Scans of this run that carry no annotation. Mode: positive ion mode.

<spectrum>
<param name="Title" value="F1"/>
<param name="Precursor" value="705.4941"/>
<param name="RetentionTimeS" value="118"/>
<mz_values>57.0722 87.0471 89.0596 131.0667 133.0820 133.0884 177.1145 221.1373 243.1673 259.1961 353.2008 388.2489 547.3235 591.3445 591.3614 608.3730 635.3959 645.2944 652.4039 652.4256 679.4166 688.4568 696.4268 696.9738 703.2145 705.4910</mz_values>
<intensity_values>0.010 0.008 0.011 0.010 0.013 0.034 0.030 0.025 0.013 0.009 0.005 0.011 0.013 0.014 0.044 0.090 0.014 0.021 0.029 0.007 0.015 0.044 0.086 0.129 0.015 1.000</intensity_values>
</spectrum>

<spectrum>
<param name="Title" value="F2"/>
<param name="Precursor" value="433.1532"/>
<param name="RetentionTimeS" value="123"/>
<mz_values>57.0722 147.1157 147.1272 193.0440 205.0440 215.1454 223.0501 245.0001 271.2202 279.1156 321.0294 335.1774 377.0957 433.1552</mz_values>
<intensity_values>0.042 0.007 0.030 0.017 0.018 0.036 0.101 0.039 0.010 0.077 0.077 0.218 0.337 1.000</intensity_values>
</spectrum>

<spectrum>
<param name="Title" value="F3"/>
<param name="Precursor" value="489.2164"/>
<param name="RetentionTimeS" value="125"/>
<mz_values>57.0729 89.0648 121.0689 133.0817 147.0168 233.1884 245.0031 321.0348 359.1961 359.2177 360.2046 360.2251 377.0905 377.1158 433.1536 471.3250 471.3399 472.3286</mz_values>
<intensity_values>0.022 0.028 0.016 0.103 0.179 0.114 0.093 0.467 0.085 0.169 0.127 0.085 0.954 0.173 1.000 0.404 0.065 0.518</intensity_values>
</spectrum>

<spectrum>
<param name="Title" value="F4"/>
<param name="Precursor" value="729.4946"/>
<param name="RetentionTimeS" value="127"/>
<mz_values>87.0418 89.0609 133.0852 147.0797 165.0917 175.0943 177.1111 177.1168 197.1087 221.1332 239.1116 277.2180 283.1828 327.1925 344.2255 395.2428 476.3063 520.3378 521.3621 609.4027 653.4270 664.9122 697.4463 708.4900 720.5034 720.9846 721.4907 729.4899</mz_values>
<intensity_values>0.006 0.027 0.038 0.010 0.011 0.008 0.006 0.012 0.012 0.028 0.006 0.064 0.011 0.008 0.008 0.025 0.014 0.014 0.010 0.015 0.016 0.021 0.044 0.078 0.011 0.042 0.006 1.000</intensity_values>
</spectrum>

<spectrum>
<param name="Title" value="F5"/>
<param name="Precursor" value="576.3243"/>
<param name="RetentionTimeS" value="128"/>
<mz_values>88.1130 89.0612 119.0874 121.0678 133.0861 147.0833 149.0958 163.1118 165.0890 177.1125 191.1105 209.1162 221.1451 233.1899 253.1358 263.1319 277.2166 303.2301 315.1830 321.2433 359.1948 397.2053 447.2570 531.2723 559.3839 576.3271</mz_values>
<intensity_values>0.076 0.054 0.074 0.046 0.142 0.032 0.022 0.030 0.065 0.079 0.018 0.049 0.023 0.104 0.021 0.044 0.231 0.026 0.022 0.071 0.049 0.032 0.219 0.234 1.000 0.416</intensity_values>
</spectrum>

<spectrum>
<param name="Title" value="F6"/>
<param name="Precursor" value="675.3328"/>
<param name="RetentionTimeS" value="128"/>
<mz_values>547.3495 603.4020 603.4344 659.4586 659.4771 675.3422</mz_values>
<intensity_values>0.836 0.659 0.423 0.631 1.000 0.116</intensity_values>
</spectrum>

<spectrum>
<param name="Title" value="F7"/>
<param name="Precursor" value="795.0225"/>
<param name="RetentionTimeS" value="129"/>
<mz_values>133.0854 165.0911 205.1110 233.1881 277.2114 327.2006 708.3734 708.4842 749.5304 777.5275 795.0256</mz_values>
<intensity_values>0.058 0.022 0.056 0.077 0.028 0.041 0.045 0.030 0.031 0.141 1.000</intensity_values>
</spectrum>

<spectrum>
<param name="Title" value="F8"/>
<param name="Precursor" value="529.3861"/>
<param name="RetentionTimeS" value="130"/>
<mz_values>57.0709 89.0614 133.0844 177.1152 235.1334 239.1468 283.1732 300.1961 371.2230 459.2783 469.2277 476.3085 520.8799 529.3889</mz_values>
<intensity_values>0.024 0.097 0.143 0.086 0.017 0.084 0.027 0.075 0.042 0.208 0.035 0.094 0.097 1.000</intensity_values>
</spectrum>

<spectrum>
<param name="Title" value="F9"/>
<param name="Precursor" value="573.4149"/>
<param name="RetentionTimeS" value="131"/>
<mz_values>89.0596 133.0858 177.1066 177.1192 221.1333 283.1751 300.2005 327.2031 344.2337 371.2281 415.2583 432.2863 453.1878 459.2820 476.2946 476.3120 503.3020 503.3245 513.2029 520.3228 532.1678 547.3331 556.3948 564.3433 564.8971 564.9197 565.4016 573.4130</mz_values>
<intensity_values>0.039 0.136 0.045 0.058 0.073 0.048 0.046 0.048 0.028 0.058 0.062 0.095 0.195 0.065 0.025 0.069 0.060 0.025 0.064 0.082 0.026 0.062 0.045 0.027 0.262 0.088 0.072 1.000</intensity_values>
</spectrum>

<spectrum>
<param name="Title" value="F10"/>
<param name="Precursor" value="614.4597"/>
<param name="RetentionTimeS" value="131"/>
<mz_values>88.1121 103.0370 121.0632 131.0688 133.0858 135.0832 147.0777 149.0978 163.1120 165.0886 175.1028 179.1079 209.1194 233.1939 235.1184 241.1400 265.1393 296.1990 309.1722 373.1823 415.2458 485.3088 554.2477 614.4642</mz_values>
<intensity_values>0.024 0.006 0.010 0.014 0.028 0.009 0.008 0.008 0.008 0.012 0.030 0.017 0.007 0.007 0.007 0.036 0.008 0.011 0.056 0.155 0.013 0.100 0.025 1.000</intensity_values>
</spectrum>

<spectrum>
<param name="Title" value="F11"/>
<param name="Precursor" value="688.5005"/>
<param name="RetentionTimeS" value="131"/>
<mz_values>95.0867 113.0958 139.1122 277.2154 341.3058 503.3022 515.3730 559.3837 688.5004</mz_values>
<intensity_values>0.008 0.141 0.006 0.008 0.009 0.020 0.018 0.314 1.000</intensity_values>
</spectrum>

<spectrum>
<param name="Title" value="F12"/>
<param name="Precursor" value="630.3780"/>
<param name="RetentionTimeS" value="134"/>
<mz_values>55.0608 59.0626 83.0880 89.0571 89.0649 100.1140 119.0862 133.0658 133.0844 199.1043 231.0195 263.1221 307.1190 397.1929 411.1754 415.2464 415.2679 416.2589 417.2480 417.2689 531.2714 630.3749</mz_values>
<intensity_values>0.006 0.011 0.007 0.007 0.009 0.049 0.040 0.011 0.017 0.007 0.011 0.008 0.035 0.051 0.047 0.017 0.010 0.030 0.010 0.024 0.244 1.000</intensity_values>
</spectrum>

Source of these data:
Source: Rattus norvegicus
Method: positive mode
Material: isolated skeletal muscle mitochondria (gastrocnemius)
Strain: low capacity runner (LCR)
Treatment: 10 minutes exercise
Study: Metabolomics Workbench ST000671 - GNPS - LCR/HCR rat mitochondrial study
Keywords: Metabolomics Workbench, ST000671, MS analysis
